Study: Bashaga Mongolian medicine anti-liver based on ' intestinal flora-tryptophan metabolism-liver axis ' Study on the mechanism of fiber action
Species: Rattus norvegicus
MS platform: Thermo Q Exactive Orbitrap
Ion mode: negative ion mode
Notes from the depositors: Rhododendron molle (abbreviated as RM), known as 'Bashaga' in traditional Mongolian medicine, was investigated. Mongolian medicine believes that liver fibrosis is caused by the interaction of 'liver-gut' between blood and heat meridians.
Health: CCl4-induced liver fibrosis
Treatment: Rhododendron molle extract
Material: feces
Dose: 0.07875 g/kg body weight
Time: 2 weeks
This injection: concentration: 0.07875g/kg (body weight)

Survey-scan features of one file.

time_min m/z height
3.99 535.2913 8.8e4
3.99 528.2707 8.5e4
4.02 633.2929 5.2e5
4.02 569.2790 5.0e5
4.02 439.2828 4.7e5
4.02 424.1612 4.6e5
4.02 408.1755 4.2e5
4.02 349.0848 3.9e5
4.02 369.2281 3.9e5
4.02 523.3275 3.8e5
4.02 429.2514 3.8e5
4.02 155.1067 3.4e5
4.02 545.2789 2.9e5
4.02 551.3583 2.5e5
4.02 385.1325 2.5e5
4.02 555.2636 2.2e5
4.02 397.1421 2.2e5
4.02 136.8620 2.2e5
4.02 329.1970 2.0e5
4.02 457.1901 1.8e5
4.02 689.2858 1.6e5
4.02 519.2960 1.6e5
4.02 605.1636 1.6e5
4.02 321.1375 1.3e5
4.02 553.1718 1.1e5
4.02 492.2662 1.1e5
4.02 599.2890 1.1e5
4.02 556.3133 1.1e5
4.02 543.3532 1.0e5
4.02 423.2391 9.8e4
4.02 438.2711 8.8e4
4.06 509.3118 5.7e5
4.06 443.3126 5.4e5
4.06 549.3067 4.9e5
4.06 505.3176 4.7e5
4.06 375.2753 4.2e5
4.06 316.1349 3.8e5
4.06 351.2176 3.1e5
4.06 301.2018 2.8e5
4.06 363.2385 2.7e5
4.06 393.2643 2.5e5
4.06 253.0504 2.2e5
4.06 484.2554 1.8e5
4.06 493.2806 1.7e5
4.06 559.2935 1.5e5
4.06 451.2004 1.5e5
4.06 423.2028 1.3e5
4.06 540.3253 1.1e5
4.06 571.3846 1.0e5
4.06 417.2284 1.0e5
4.10 379.2490 3.1e5
4.10 321.0436 1.9e5
4.10 459.2399 1.7e5
4.10 301.1087 1.7e5
4.10 255.1600 1.5e5
4.10 436.2551 1.2e5
4.13 607.3135 5.2e5
4.13 440.2759 3.4e5
4.13 377.2809 3.3e5
4.13 413.2556 2.8e5
4.13 139.1116 2.6e5
4.13 401.2541 2.5e5
4.13 309.1343 2.2e5
4.13 385.1870 1.8e5
4.13 371.2073 1.7e5
4.13 517.2818 1.5e5
4.13 558.3110 1.2e5
4.13 433.2226 1.0e5
4.13 325.1656 1.0e5
4.17 488.3097 4.8e5
4.17 583.2942 4.7e5
4.17 877.3658 4.1e5
4.17 521.3121 4.0e5
4.17 411.2059 3.1e5
4.17 407.2443 3.1e5
4.17 443.1740 1.9e5
4.17 236.0720 1.7e5
4.17 464.3099 1.7e5
4.17 295.1549 1.5e5
4.17 355.2123 1.3e5
4.17 201.8013 1.2e5
4.17 269.1758 1.2e5
4.17 483.2259 1.0e5
4.17 515.2674 1.0e5
4.17 491.3278 9.9e4
4.17 447.2386 9.5e4
4.17 571.3478 9.5e4
4.20 165.0547 4.9e5
4.20 539.3227 3.3e5
4.20 565.2471 2.4e5
4.20 415.2337 1.4e5
4.20 525.2521 1.3e5
4.20 505.2807 1.2e5
4.20 299.1288 1.2e5
4.24 373.2594 4.9e5
4.24 399.1844 3.1e5
4.24 387.2028 2.9e5
4.24 213.1125 2.1e5
4.24 239.0921 1.8e5
4.24 419.3126 1.8e5
4.24 466.2656 1.6e5
4.24 465.2860 1.4e5
4.24 509.2570 1.2e5
4.28 611.3445 4.9e5
4.28 491.2629 4.8e5
4.28 491.3014 4.6e5
4.28 486.2706 3.9e5
4.28 459.2520 3.9e5
4.28 525.3432 3.0e5
4.28 445.3282 2.2e5
4.28 471.2412 1.6e5
4.28 191.8543 1.6e5
4.28 524.3306 1.4e5
4.28 499.2366 1.2e5
4.28 447.2750 1.2e5
4.28 561.3093 1.1e5
4.28 373.3068 1.0e5
4.28 416.1823 9.4e4
4.28 370.2316 7.4e4
4.28 207.9305 7.0e4
4.31 419.2437 4.8e5
4.31 477.2859 4.4e5
4.31 433.2592 4.2e5
4.31 449.2544 3.2e5
4.31 467.2317 3.2e5
4.31 435.2749 3.0e5
4.31 373.2232 1.8e5
4.31 481.2803 1.7e5
4.31 417.2493 1.7e5
4.31 451.2344 1.2e5
4.31 421.2253 1.1e5
4.31 149.9934 9.1e4
4.35 429.1943 2.6e5
4.35 401.2330 2.3e5
4.35 347.1514 2.2e5
4.35 350.2052 1.3e5
4.35 494.3206 1.2e5
4.35 229.1440 1.2e5
4.35 425.2545 1.1e5
4.35 198.8524 9.0e4
4.35 374.2630 8.6e4
4.35 552.3621 8.5e4
4.35 431.2058 8.3e4
4.35 467.3011 8.3e4
4.38 501.2848 3.8e5
4.38 425.3022 3.6e5
4.38 361.2859 3.3e5
4.38 537.1768 2.5e5
4.38 569.3696 2.4e5
4.38 449.2908 2.3e5
4.38 467.2107 1.5e5
4.38 391.2128 8.2e4
4.38 160.0393 8.0e4
4.38 255.8218 7.9e4
4.38 429.2315 7.4e4
4.42 279.1600 4.7e5
4.42 429.3331 4.4e5
4.42 517.0985 4.3e5
4.42 216.8762 3.7e5
4.42 193.0896 2.8e5
4.42 316.1165 2.5e5
4.42 176.8252 2.1e5
4.42 171.8333 1.7e5
4.42 170.8831 1.4e5
4.42 245.8945 1.3e5
4.42 206.9720 1.2e5
4.42 571.3283 1.2e5
4.42 554.3406 1.1e5
4.42 101.8199 1.0e5
4.42 222.8294 1.0e5
4.42 374.1045 8.9e4
4.42 832.5651 8.2e4
4.42 342.2002 7.5e4
4.46 168.8860 5.0e5
4.46 244.0434 3.8e5
4.46 195.9052 2.3e5
4.46 186.8967 1.5e5
4.46 224.8705 1.2e5
4.46 521.2345 1.1e5
4.46 455.2651 1.1e5
4.46 333.1373 1.0e5
4.46 159.8776 8.9e4
4.46 259.1550 7.6e4
4.49 583.2939 5.0e5
4.49 533.3112 4.7e5
4.49 241.8986 4.1e5
4.49 473.2569 3.6e5
4.49 243.8989 3.2e5
4.49 347.1863 3.1e5
4.49 225.9260 2.0e5
4.49 124.8899 1.7e5
4.49 609.3283 1.7e5
4.49 498.3516 1.4e5
4.49 145.8610 1.4e5
4.49 751.2308 1.4e5
4.49 371.1895 1.1e5
4.49 499.2711 1.1e5
4.49 224.8264 1.0e5
4.49 371.1529 9.4e4
4.49 260.7716 9.4e4
